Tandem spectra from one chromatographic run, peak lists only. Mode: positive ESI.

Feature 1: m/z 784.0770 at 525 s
115.076 5
115.112 7
117.092 9
173.153 18
175.130 5
231.197 6
243.174 5
327.761 3
330.250 3
365.136 13
371.230 3
772.575 8
773.061 5
774.556 4
775.065 3
779.908 4
780.595 52
781.093 100
781.595 83
782.096 31
782.253 4
784.074 47

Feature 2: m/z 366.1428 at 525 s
105.033 9
243.101 6
244.105 12
338.891 9
364.103 8
366.138 100

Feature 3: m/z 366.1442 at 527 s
121.096 10
158.960 11
184.888 9
197.971 10
243.095 17
244.099 11
257.055 13
366.139 100

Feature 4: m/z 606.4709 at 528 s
115.111 19
173.153 17
176.140 6
232.933 6
251.196 6
270.215 10
289.240 6
299.239 7
301.224 6
311.207 6
327.765 6
365.131 8
435.924 8
445.092 6
471.844 5
568.923 6
597.955 25
598.458 17
598.959 6
600.935 7
601.458 9
606.470 100

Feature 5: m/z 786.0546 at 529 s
115.107 6
175.163 7
214.147 5
214.171 5
214.971 6
231.194 7
309.313 6
365.136 19
371.241 8
417.315 5
545.408 5
561.391 5
661.457 7
773.078 5
776.066 5
782.093 8
782.600 11
783.075 87
783.576 100
783.790 6
784.074 40
786.050 57

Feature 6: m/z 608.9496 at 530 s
115.112 10
117.091 12
159.142 4
173.153 20
175.133 4
231.195 6
233.175 8
243.171 4
269.719 8
298.741 6
299.241 5
327.768 4
356.780 5
597.955 23
598.459 26
598.956 9
599.452 4
600.432 7
600.933 7
606.468 100
606.971 63
608.944 100

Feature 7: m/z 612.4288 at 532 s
173.152 12
185.134 6
214.155 5
232.203 5
243.178 9
272.197 6
272.702 4
289.237 5
301.721 5
329.236 4
359.263 4
371.242 4
427.314 4
600.428 14
600.932 10
601.438 9
601.928 6
608.947 80
609.446 100
609.946 59
610.450 47
612.424 36

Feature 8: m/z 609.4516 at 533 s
115.112 11
117.090 6
173.154 28
231.194 10
233.176 6
243.174 7
269.718 12
289.236 5
298.740 6
327.762 7
330.239 5
356.781 5
597.952 24
598.454 20
598.955 13
600.431 13
600.932 8
601.437 6
606.466 100
606.971 84
607.471 36
609.447 90

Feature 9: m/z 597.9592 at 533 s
115.111 39
117.088 16
173.153 100
174.153 20
175.132 15
214.152 19
231.195 59
233.174 33
241.208 16
243.176 26
251.188 16
269.717 32
289.234 22
290.244 20
298.740 29
301.216 19
307.752 18
327.758 26
328.753 17
356.782 19
386.308 17
597.955 77

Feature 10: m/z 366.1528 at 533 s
127.935 86
141.110 100
184.888 95
243.100 59
243.938 100
327.086 95

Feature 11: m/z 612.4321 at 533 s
115.112 3
117.092 7
173.152 10
214.155 7
231.196 6
233.175 3
243.176 7
272.194 6
272.700 4
301.217 4
314.199 3
330.241 4
387.265 3
543.380 3
600.428 9
600.932 9
601.435 3
608.943 71
609.447 100
609.948 56
610.449 16
612.426 31

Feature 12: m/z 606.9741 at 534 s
115.112 14
117.091 15
173.154 25
174.157 5
175.130 6
185.141 4
214.158 4
231.195 7
233.176 6
269.720 9
289.234 5
298.737 6
327.759 4
356.778 5
429.283 4
597.956 47
598.456 39
598.956 15
599.460 4
600.434 9
600.938 8
606.971 100

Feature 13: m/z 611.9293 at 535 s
115.112 6
117.090 5
173.156 8
231.196 5
272.196 12
273.697 3
301.225 7
331.200 3
339.741 3
387.273 3
427.297 4
504.362 3
593.278 3
600.434 17
600.934 10
601.440 9
608.945 100
609.361 3
609.448 95
609.579 4
609.948 57
611.923 54

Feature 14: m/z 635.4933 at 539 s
117.085 9
173.155 14
200.959 8
224.859 8
234.181 9
263.134 9
326.209 10
332.868 9
365.139 9
408.785 9
413.885 8
414.946 9
569.430 8
585.805 9
597.945 8
621.415 9
625.983 10
626.954 9
627.486 13
628.455 9
629.952 8
635.490 100

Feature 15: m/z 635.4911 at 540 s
115.113 11
117.095 6
157.115 4
173.153 9
174.955 5
249.204 5
251.192 5
291.204 5
328.760 4
337.102 6
365.786 5
366.291 5
409.746 5
564.180 5
626.980 16
627.479 14
627.978 7
630.967 6
632.538 5
633.418 5
633.922 5
635.490 100

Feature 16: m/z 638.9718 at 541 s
115.111 10
117.092 7
173.153 27
231.195 7
233.171 7
270.222 11
272.199 12
365.124 10
445.307 7
551.862 7
621.415 8
626.979 25
627.475 36
627.981 17
628.983 7
629.458 13
629.959 10
635.488 100
635.991 75
636.491 69
636.996 32
638.970 79

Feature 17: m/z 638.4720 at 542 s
115.111 8
117.092 10
173.153 17
175.134 4
214.161 5
231.192 5
233.173 5
241.196 3
243.172 5
269.721 6
298.734 8
301.217 4
327.759 5
626.975 14
627.473 13
627.981 7
629.447 6
629.956 4
635.490 100
635.991 76
636.493 42
638.469 64

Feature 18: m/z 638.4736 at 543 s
115.112 9
116.115 3
117.092 12
173.153 20
174.155 3
175.132 6
214.155 3
231.194 7
233.174 6
241.197 4
269.720 7
289.240 5
298.741 6
626.977 18
627.478 13
627.978 9
629.456 8
629.954 5
635.490 100
635.991 97
636.494 43
638.468 97

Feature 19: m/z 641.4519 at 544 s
115.114 3
117.093 4
173.155 8
185.134 3
214.153 4
232.196 3
233.171 5
243.177 4
283.263 5
301.221 3
311.218 3
330.233 3
369.259 3
543.395 3
629.456 11
629.956 13
630.453 7
637.967 93
638.470 100
638.971 45
639.469 15
641.450 29

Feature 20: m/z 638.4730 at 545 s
115.111 13
117.090 5
173.154 18
231.196 9
233.176 8
269.722 4
291.218 4
298.740 8
347.279 5
387.272 4
405.323 5
626.977 16
627.479 28
627.977 9
628.482 4
629.453 9
629.954 6
630.461 4
635.492 97
635.991 92
636.491 51
638.470 100

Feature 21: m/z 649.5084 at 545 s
173.154 10
175.131 8
223.889 7
233.176 16
269.722 7
337.103 66
337.889 8
338.105 9
365.121 7
365.303 9
503.764 8
637.442 7
638.969 7
640.965 8
641.487 10
646.457 13
646.949 8
646.985 14
647.394 10
647.462 12
647.932 8
649.503 100

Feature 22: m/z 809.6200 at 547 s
109.100 6
115.076 6
119.007 6
155.197 6
157.117 6
173.151 12
174.151 7
175.131 6
185.132 6
233.174 7
234.181 9
291.224 7
328.998 8
343.032 6
365.133 8
414.824 6
554.368 6
576.483 6
775.661 6
807.553 6
807.861 8
809.612 100

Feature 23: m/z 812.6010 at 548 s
99.079 7
115.072 8
115.110 22
117.092 16
155.140 9
173.153 10
175.139 8
233.172 8
234.183 8
357.784 9
410.753 8
417.977 9
430.290 9
471.011 8
485.358 8
517.013 8
809.608 100
810.114 59
810.499 8
810.613 52
810.757 11
812.594 28

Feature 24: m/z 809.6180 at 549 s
114.854 7
115.076 12
115.110 13
117.089 12
173.153 16
175.134 9
177.091 8
231.196 15
233.172 16
289.229 7
299.242 7
325.208 7
365.774 7
368.781 7
388.290 8
401.748 7
405.859 7
485.358 8
487.309 7
496.448 11
789.935 9
809.616 100

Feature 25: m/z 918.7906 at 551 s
117.095 25
153.124 23
177.091 28
229.930 25
321.931 70
341.939 22
397.290 22
433.941 56
453.948 32
472.924 23
505.340 32
565.966 100
570.346 23
578.508 28
677.980 73
704.989 24
737.491 28
789.994 71
880.774 23
914.337 29
914.661 25
915.664 30

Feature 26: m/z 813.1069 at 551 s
82.090 5
115.076 7
115.112 14
117.089 11
173.153 20
175.133 7
185.136 5
203.166 5
231.197 6
243.171 5
480.382 5
485.345 7
801.109 7
809.514 6
809.616 44
810.031 5
810.116 100
810.237 8
810.400 5
810.617 58
811.122 36
813.095 45

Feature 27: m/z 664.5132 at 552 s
115.111 4
117.093 5
173.152 6
231.192 3
231.221 2
233.175 3
269.724 5
272.200 4
298.733 3
337.112 5
354.838 3
365.133 3
371.236 3
385.811 3
647.500 3
656.000 5
656.494 12
656.990 3
657.505 3
658.987 5
662.452 3
664.510 100

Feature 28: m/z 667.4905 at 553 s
115.110 11
146.118 8
173.155 16
175.131 11
231.196 10
269.712 8
272.200 7
356.792 7
359.758 8
429.281 7
567.369 8
640.739 7
655.995 18
656.501 18
659.476 11
660.945 7
662.736 8
664.510 100
665.010 88
665.410 8
665.511 38
667.490 60

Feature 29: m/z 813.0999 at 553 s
115.113 12
117.092 9
159.142 5
173.154 25
174.152 7
175.137 7
175.160 5
214.159 9
289.237 7
328.267 5
427.307 7
429.281 5
801.097 7
801.612 6
804.588 5
809.620 77
810.019 6
810.115 100
810.619 60
810.715 7
811.112 21
813.094 52

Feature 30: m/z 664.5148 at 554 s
115.112 10
117.091 6
157.125 4
173.154 16
174.155 4
231.198 6
233.175 7
270.709 4
299.240 3
337.108 4
359.268 3
365.138 4
418.660 3
426.318 3
429.282 5
540.417 3
651.503 3
655.996 12
656.502 11
657.006 7
658.473 6
664.511 100

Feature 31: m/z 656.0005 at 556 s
115.114 15
117.091 24
173.153 42
175.131 29
214.153 12
231.196 31
233.176 22
269.719 19
272.705 16
289.238 12
290.236 10
291.220 15
298.741 24
299.232 10
310.230 10
327.764 17
330.237 10
339.235 10
356.788 17
385.805 23
563.402 14
655.996 100

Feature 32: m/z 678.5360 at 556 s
117.089 13
233.176 10
264.268 12
291.224 11
292.296 15
312.317 10
337.106 63
338.106 30
365.136 100
365.208 11
366.139 26
423.131 10
474.933 12
551.326 16
660.676 16
661.670 12
670.513 11
674.982 13
675.268 10
675.477 24
675.979 15
676.979 15

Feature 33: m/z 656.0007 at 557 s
115.112 31
173.153 52
174.152 12
175.132 12
189.151 6
231.198 38
233.173 15
242.187 6
243.176 11
269.716 23
272.194 11
289.242 8
298.739 19
327.764 14
330.229 7
347.279 7
349.263 6
356.785 10
386.311 8
569.914 9
654.460 7
655.997 100

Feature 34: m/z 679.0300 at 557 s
115.112 7
252.176 6
260.927 6
273.204 7
280.192 6
280.292 6
286.915 6
292.304 8
293.306 8
337.105 27
338.108 9
358.303 6
365.135 100
366.138 21
660.661 14
661.667 14
673.977 7
674.968 11
675.480 8
675.976 11
677.446 14
679.025 35

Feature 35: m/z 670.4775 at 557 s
115.112 5
116.117 3
117.093 2
118.094 2
173.153 5
175.131 2
214.154 4
231.197 3
233.179 3
251.173 2
301.221 3
330.744 2
369.267 2
370.258 3
445.319 2
658.976 5
659.474 6
666.987 89
667.489 100
667.991 62
668.492 22
670.469 40

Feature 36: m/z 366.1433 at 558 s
133.084 5
145.103 5
243.097 5
319.891 5
366.139 100

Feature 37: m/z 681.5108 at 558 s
101.098 9
117.091 9
265.274 11
283.274 9
292.309 13
293.300 17
323.286 9
337.105 57
365.135 100
366.144 27
367.140 11
511.697 9
656.013 13
660.669 16
661.662 11
670.975 10
677.953 12
678.454 12
678.522 65
679.028 57
679.448 11
679.520 54

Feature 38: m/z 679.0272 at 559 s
173.151 13
233.172 14
235.189 8
252.277 9
261.116 8
292.297 23
337.104 52
338.342 8
365.133 100
366.134 36
367.140 11
400.358 8
458.985 10
660.685 9
662.678 10
670.022 16
675.370 9
675.490 11
675.982 15
676.466 14
677.442 18
679.024 40

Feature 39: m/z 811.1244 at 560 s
115.112 16
117.092 8
173.154 25
174.154 4
175.134 3
231.195 7
233.175 9
289.241 6
371.239 4
429.278 3
487.320 3
545.374 3
601.428 3
801.092 4
805.218 3
809.093 3
809.152 3
809.467 3
809.534 3
809.615 100
811.122 16

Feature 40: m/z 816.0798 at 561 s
115.112 6
159.065 6
173.152 14
174.157 12
214.162 7
243.171 7
301.039 7
486.330 7
509.181 6
631.551 6
803.568 6
811.632 7
812.097 63
812.596 86
812.853 6
813.093 41
813.597 34
813.706 9
813.867 7
814.114 14
814.575 100
816.073 12

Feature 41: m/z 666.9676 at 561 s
115.111 12
117.092 5
173.153 16
174.153 4
175.138 5
231.193 4
233.177 4
261.207 4
269.719 10
289.235 5
298.736 4
299.240 4
327.761 5
655.994 15
656.499 13
657.006 5
657.496 3
658.470 5
658.980 3
659.481 3
664.512 100
665.011 92

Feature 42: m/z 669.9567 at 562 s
115.111 8
144.106 4
173.152 5
185.130 5
231.190 7
279.912 4
289.238 4
313.201 5
337.089 4
365.136 7
387.268 6
405.339 4
503.955 5
621.427 6
658.486 11
666.435 6
666.523 4
666.987 81
667.077 6
667.487 100
667.989 38
669.964 45

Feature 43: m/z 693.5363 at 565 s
117.088 16
173.153 13
233.176 12
365.135 11
409.271 7
429.279 8
447.291 9
452.010 7
482.013 8
500.013 8
505.331 8
685.010 17
685.019 21
685.521 9
686.018 8
686.538 10
687.901 8
688.481 17
690.281 8
691.242 19
691.510 13
693.531 100

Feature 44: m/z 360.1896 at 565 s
105.034 40
107.966 11
163.075 100
164.078 13
184.890 6

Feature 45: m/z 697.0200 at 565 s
115.113 14
117.091 14
173.155 32
231.199 20
337.103 13
357.284 12
362.900 16
365.135 15
528.774 12
621.430 14
685.526 21
686.013 14
687.496 19
687.995 14
691.146 14
692.994 12
693.120 13
693.531 100
694.034 82
694.535 92
695.023 29
695.491 13

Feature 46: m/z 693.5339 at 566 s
115.110 4
117.090 6
173.154 8
174.151 4
231.195 6
233.177 5
234.175 3
269.718 4
405.319 3
447.288 3
685.022 9
685.514 11
686.019 3
686.535 4
687.490 4
688.500 3
690.501 4
691.241 5
691.624 4
691.749 3
692.021 5
693.531 100

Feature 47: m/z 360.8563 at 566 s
105.033 41
107.967 12
132.990 6
149.055 6
158.962 5
163.075 100
164.077 10
190.901 8
192.904 8
192.946 10
214.961 7
226.963 7
253.216 5
275.143 5
343.150 10
344.157 4
359.211 6

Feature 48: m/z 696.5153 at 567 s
115.113 8
117.091 6
118.094 3
173.152 16
215.155 3
231.197 6
233.174 5
243.177 4
269.717 3
270.217 4
298.741 5
371.248 3
685.015 15
685.514 18
686.004 5
687.997 4
692.479 3
693.530 81
694.034 100
694.296 4
694.534 50
696.511 60

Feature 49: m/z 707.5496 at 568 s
117.089 12
129.988 8
173.156 9
243.162 8
280.915 8
284.173 8
302.899 8
323.298 14
324.291 10
337.093 9
365.137 100
366.140 26
368.140 8
385.775 9
470.334 10
544.410 8
673.270 10
688.501 9
703.995 17
704.436 10
704.842 8
707.548 38

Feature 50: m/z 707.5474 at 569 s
128.104 7
173.154 12
193.131 10
233.168 13
323.258 7
365.136 100
366.143 25
366.200 6
367.143 8
375.176 6
385.275 6
429.266 6
495.258 10
612.437 7
625.853 7
687.155 8
703.559 7
704.506 12
704.990 17
705.481 9
706.016 8
707.546 40

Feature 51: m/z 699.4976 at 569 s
115.110 4
173.152 8
185.134 4
214.153 4
243.166 2
301.221 2
330.235 3
332.237 2
369.252 2
371.242 3
618.410 3
687.991 4
695.529 3
696.008 52
696.510 100
697.010 43
697.512 18
699.489 20

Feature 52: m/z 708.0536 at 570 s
117.090 4
270.238 7
301.916 5
311.291 5
323.296 5
365.135 100
366.138 31
367.136 6
370.791 5
472.864 6
487.330 5
560.357 5
622.877 5
685.519 5
687.509 6
703.770 6
705.013 9
705.498 8
705.742 6
706.013 5
706.471 22
708.048 29

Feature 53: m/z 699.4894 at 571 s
115.114 5
117.090 2
173.153 10
214.157 3
231.194 5
233.176 3
243.178 4
272.196 3
272.701 3
371.242 3
429.292 2
445.316 3
505.362 3
687.500 3
688.500 3
688.991 2
696.008 90
696.509 100
696.641 2
697.011 54
697.509 18
699.491 22

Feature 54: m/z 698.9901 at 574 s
115.112 9
173.154 10
243.174 6
330.236 3
360.858 5
365.134 4
369.260 5
387.270 3
429.279 4
447.294 3
677.477 4
687.450 4
687.492 6
687.989 5
688.501 4
695.035 7
695.225 6
695.365 3
696.009 97
696.508 100
697.011 51
698.986 37

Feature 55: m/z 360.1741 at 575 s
105.033 11
106.038 13
107.961 7
163.076 100
164.079 6
189.052 4
192.943 4
315.190 4

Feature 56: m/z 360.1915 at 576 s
105.032 31
107.967 6
149.057 7
162.866 9
163.016 9
163.075 100
164.076 17
165.081 9
192.944 9
358.269 8

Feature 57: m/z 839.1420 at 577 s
117.089 9
157.123 9
173.152 25
175.133 9
177.089 10
185.134 10
227.209 9
231.204 12
232.199 14
233.175 14
269.732 10
284.820 9
289.244 9
369.789 9
425.323 10
482.375 9
487.329 12
563.387 9
720.290 9
743.954 10
835.110 9
839.137 100

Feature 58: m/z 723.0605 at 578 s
115.112 9
119.086 6
135.103 5
231.191 5
233.169 6
246.101 5
261.135 6
270.222 6
338.178 6
387.253 5
492.316 5
628.707 5
648.618 6
686.515 5
702.421 5
714.037 9
715.037 5
720.232 6
721.177 6
721.318 13
721.545 7
723.051 100

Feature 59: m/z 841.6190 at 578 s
115.078 8
115.112 22
116.112 7
173.153 21
174.150 12
203.186 7
218.084 9
233.175 23
253.919 7
289.243 9
365.134 6
366.288 6
369.268 9
482.384 7
596.498 7
659.469 6
831.138 9
837.364 6
838.634 74
839.134 100
839.650 46
841.617 64

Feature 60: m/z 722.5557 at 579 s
115.113 9
117.091 11
118.094 6
173.153 17
214.156 5
231.007 5
231.196 6
241.201 5
293.226 5
298.739 5
337.105 5
385.809 5
397.251 5
429.255 5
497.031 5
678.977 5
714.036 10
714.548 8
715.045 7
716.529 14
720.889 7
722.553 100

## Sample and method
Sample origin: Homo sapiens
Acquired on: maXis
Preparation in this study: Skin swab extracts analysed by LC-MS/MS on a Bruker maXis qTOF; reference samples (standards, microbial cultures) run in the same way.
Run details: material: skin swab
Project: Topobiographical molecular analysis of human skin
